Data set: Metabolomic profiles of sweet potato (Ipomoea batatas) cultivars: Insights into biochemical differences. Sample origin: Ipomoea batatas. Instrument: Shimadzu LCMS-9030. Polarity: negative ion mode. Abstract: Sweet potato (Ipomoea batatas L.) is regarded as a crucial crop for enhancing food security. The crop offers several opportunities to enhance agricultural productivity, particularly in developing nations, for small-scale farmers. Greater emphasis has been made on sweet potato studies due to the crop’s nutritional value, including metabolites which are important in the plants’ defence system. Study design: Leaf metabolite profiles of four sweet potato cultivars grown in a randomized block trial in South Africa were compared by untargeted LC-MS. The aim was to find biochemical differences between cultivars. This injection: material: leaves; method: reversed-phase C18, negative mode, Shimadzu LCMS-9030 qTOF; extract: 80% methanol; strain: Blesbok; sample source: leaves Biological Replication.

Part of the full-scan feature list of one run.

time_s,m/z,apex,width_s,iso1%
615,683.4673,3.1e3,72,-
615,446.3772,1.7e3,8,-
615,834.5232,1.3e3,15,-
617,947.5980,8.6e2,17,-
618,815.6467,1.1e3,13,-
618,809.5286,8.4e2,4,-
618,860.6489,2.4e3,19,-
619,758.7040,1.2e3,1,-
619,850.6200,1.8e3,16,59
620,813.4673,1.2e3,12,-
620,759.7367,8.6e2,3,-
620,714.5443,2.7e3,14,-
620,861.6528,1.4e3,14,-
621,847.4979,1.0e3,12,-
621,808.5367,1.8e3,13,78
621,776.5377,1.1e3,13,-
621,753.4695,8.3e2,13,-
621,827.5359,1.9e3,12,37
621,830.4749,1.7e3,14,-
621,946.5953,1.6e3,16,-
621,759.6931,1.1e3,1,-
621,816.5029,8.8e2,11,-
622,814.6434,1.6e3,15,-
622,811.5194,9.4e2,14,-
622,752.5192,1.0e3,11,-
622,812.4639,1.8e3,14,-
622,748.6645,9.0e2,3,-
623,810.5168,2.3e3,16,-
624,775.5346,2.0e3,12,-
624,842.4954,1.0e3,13,-
626,831.5030,2.5e3,3,-
626,758.7080,1.9e3,3,-
632,831.5055,2.1e3,2,-
633,415.3226,9.4e2,6,-
634,433.3460,2.3e3,21,-
634,811.5141,8.6e2,4,-
636,809.5115,1.4e3,4,-
637,819.5282,3.0e3,8,52
638,809.4998,9.0e2,2,-
639,809.5265,8.6e2,2,-
